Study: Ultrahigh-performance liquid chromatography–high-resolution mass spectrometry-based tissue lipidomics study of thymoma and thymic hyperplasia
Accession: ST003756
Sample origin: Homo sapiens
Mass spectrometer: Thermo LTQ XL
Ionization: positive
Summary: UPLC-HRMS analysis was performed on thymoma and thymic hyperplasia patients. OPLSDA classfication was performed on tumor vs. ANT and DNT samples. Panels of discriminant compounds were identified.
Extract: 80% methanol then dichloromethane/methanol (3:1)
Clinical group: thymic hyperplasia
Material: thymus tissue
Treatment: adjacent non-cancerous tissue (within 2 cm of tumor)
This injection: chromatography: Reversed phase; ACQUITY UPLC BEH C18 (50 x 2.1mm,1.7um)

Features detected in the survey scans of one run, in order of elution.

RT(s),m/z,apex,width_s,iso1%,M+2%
1054,144.081,2.3e3,14,-,-
1054,792.836,1.9e3,7,-,-
1055,429.339,5.0e3,12,-,-
1055,494.430,2.4e3,23,-,-
1055,130.122,2.2e3,7,-,-
1055,270.243,2.2e3,9,-,-
1055,119.106,2.1e3,12,-,-
1056,102.134,2.8e3,8,-,-
1056,102.132,2.3e3,6,-,-
1056,298.347,2.2e3,8,-,-
1056,795.730,1.9e3,6,-,-
1057,436.349,3.0e3,7,-,-
1058,911.804,3.2e3,10,66,-
1058,937.817,3.1e3,11,-,-
1058,984.893,2.9e3,12,-,-
1058,429.452,2.5e3,8,-,-
1058,159.065,2.5e3,7,-,-
1058,630.751,2.4e3,8,-,-
1059,272.222,3.2e3,69,-,-
1059,885.787,2.8e3,8,-,-
1059,675.674,2.6e3,12,-,-
1059,927.777,2.5e3,10,-,-
1059,429.448,2.4e3,12,-,-
1060,168.123,5.7e3,6,-,-
1060,430.393,3.9e3,8,-,-
1060,898.785,3.3e3,17,-,-
1060,416.392,2.8e3,12,-,-
1060,618.247,2.7e3,11,-,-
1060,388.253,2.6e3,7,-,-
1060,220.935,2.3e3,8,-,-
1060,117.138,2.2e3,25,-,-
1060,164.107,2.1e3,11,-,-
1060,297.242,1.9e3,23,-,-
1060,283.548,1.8e3,37,-,-
1060,200.073,1.7e3,9,-,-
1060,305.303,1.7e3,6,-,-
1061,895.851,6.7e3,8,-,-
1061,800.309,4.3e3,15,-,-
1061,710.518,2.9e3,33,-,-
1061,736.542,2.5e3,19,-,-
1061,200.084,2.5e3,10,-,-
1061,174.113,2.3e3,18,-,-
1061,149.023,2.2e3,12,-,-
1061,684.203,1.8e3,10,-,-
1062,429.386,5.9e3,17,-,-
1062,385.365,5.2e3,23,-,-
1062,966.008,4.1e3,11,-,-
1062,406.316,3.4e3,15,-,-
1062,339.326,3.0e3,23,-,-
1062,401.409,2.9e3,11,-,-
1062,1047.797,2.8e3,21,-,-
1062,241.504,2.5e3,10,-,-
1062,360.313,2.4e3,26,-,-
1062,315.434,2.4e3,10,-,-
1062,684.612,2.1e3,34,-,-
1062,419.315,1.7e3,18,-,-
1063,301.141,3.4e3,30,-,-
1063,123.126,3.0e3,33,-,-
1063,125.032,2.8e3,24,-,-
1063,158.081,2.6e3,25,-,-
1063,146.117,2.5e3,8,-,-
1063,429.239,2.3e3,16,-,-
1063,821.741,2.3e3,24,-,-
1063,383.400,2.3e3,19,-,-
1063,194.061,2.1e3,6,-,-
1063,159.113,1.7e3,6,-,-
1064,643.604,2.2e3,10,-,-
1064,926.821,2.0e3,10,-,-
1064,156.138,1.7e3,11,-,-
1065,180.102,5.1e3,51,-,-
1065,642.610,2.7e3,15,-,-
1065,132.065,2.6e3,9,-,-
1065,497.405,2.5e3,9,-,-
1065,864.839,2.2e3,16,-,-
1065,280.097,1.9e3,8,-,-
1066,384.388,3.3e3,4,-,-
1066,809.740,2.5e3,8,-,-
1066,302.306,2.1e3,11,-,-
1066,200.164,2.0e3,5,-,-
1066,198.124,1.9e3,12,-,-
1066,215.093,1.6e3,17,-,-
1067,200.079,6.9e3,9,-,-
1067,105.069,2.9e3,11,-,-
1067,194.118,2.7e3,9,-,-
1068,615.574,2.4e3,27,-,-
1068,294.982,2.1e3,17,-,-
1069,384.375,7.1e3,8,-,-
1069,429.378,5.9e3,15,-,-
1069,429.440,3.6e3,10,-,-
1069,872.768,2.8e3,7,-,-
1069,461.272,2.6e3,12,-,-
1069,966.853,2.2e3,6,-,-
1070,986.910,7.3e3,10,62,-
1070,384.390,4.4e3,6,-,-
1070,384.304,3.3e3,8,-,-
1070,472.447,2.8e3,16,-,-
1070,792.844,2.4e3,10,-,-
1071,913.817,2.2e3,7,-,-
1073,174.055,1.7e3,10,-,-
